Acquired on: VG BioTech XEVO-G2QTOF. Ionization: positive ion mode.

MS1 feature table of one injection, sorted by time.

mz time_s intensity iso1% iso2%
441.291 397 2.1e2 - -
253.182 397 1.6e2 - -
157.121 397 1.5e2 - -
130.964 397 1.4e2 - -
259.209 397 4.8e2 - -
545.255 397 3.5e2 - -
285.192 397 1.6e2 - -
608.332 397 1.4e2 - -
158.960 397 5.4e2 - -
525.220 397 3.5e2 - -
171.139 397 1.8e2 - -
767.365 397 1.6e2 - -
528.195 397 1.5e2 - -
553.250 397 1.4e2 - -
259.203 398 7.6e2 - -
470.262 398 5.4e2 - -
265.154 398 4.4e2 - -
507.226 398 2.6e2 - -
552.244 398 2.2e2 - -
488.287 398 1.6e2 - -
113.017 398 1.4e2 - -
506.318 398 1.3e2 - -
514.315 400 5.6e2 - -
109.102 400 4.4e2 - -
602.312 400 3.3e2 - -
201.163 400 3.2e2 - -
110.019 400 2.9e2 - -
159.116 400 2.6e2 - -
153.127 400 2.3e2 - -
90.509 400 2.2e2 - -
534.229 400 1.8e2 - -
139.115 400 1.4e2 - -
183.137 400 1.3e2 - -
161.131 401 7.2e2 - -
147.115 401 7.1e2 - -
487.275 401 6.4e2 - -
121.101 401 4.9e2 - -
285.184 401 4.3e2 - -
125.094 401 3.5e2 - -
135.116 401 3.4e2 - -
133.101 401 3.0e2 - -
149.131 401 2.9e2 - -
189.164 401 2.6e2 - -
219.173 401 1.6e2 - -
275.200 401 1.5e2 - -
532.328 402 6.6e2 - -
593.296 402 2.4e2 - -
489.283 402 1.8e2 - -
105.069 402 1.4e2 - -
387.268 403 8.3e2 - -
789.332 403 4.4e2 - -
1235.614 403 2.0e2 - -
159.030 405 2.4e2 - -
527.211 406 6.2e2 - -
145.047 406 5.6e2 - -
109.029 406 5.1e2 - -
364.020 406 4.1e2 - -
119.085 406 2.9e2 - -
1104.592 406 1.8e2 - -
105.019 408 8.5e2 - -
502.278 408 4.0e2 - -
123.116 408 3.5e2 - -
188.957 408 2.3e2 - -
405.238 408 1.4e2 - -
567.221 408 1.3e2 - -
509.238 410 6.9e2 - -
997.508 410 4.7e2 - -
488.310 410 3.6e2 - -
511.238 410 2.4e2 - -
1015.479 410 1.6e2 - -
992.572 411 5.2e2 - -
417.240 411 4.7e2 - -
158.955 411 1.3e2 - -
691.374 412 8.9e2 - -
407.293 412 6.9e2 - -
957.550 412 4.2e2 - -
293.192 412 3.0e2 - -
1014.522 412 2.7e2 - -
557.320 412 2.4e2 - -
971.523 412 1.6e2 - -
281.155 414 8.7e2 - -
995.521 414 6.7e2 - -
993.006 414 6.5e2 - -
530.311 414 6.3e2 - -
506.241 414 6.1e2 - -
990.560 414 5.7e2 - -
397.215 414 5.6e2 - -
263.143 414 5.2e2 - -
107.085 414 4.7e2 - -
239.140 414 4.4e2 - -
155.087 414 4.2e2 - -
996.492 414 4.1e2 - -
211.113 414 3.6e2 - -
95.085 414 2.6e2 - -
107.089 414 2.5e2 - -
987.523 414 2.2e2 - -
407.305 414 2.2e2 - -
305.114 414 2.2e2 - -
518.310 417 5.6e2 22 -
533.321 417 4.6e2 - -
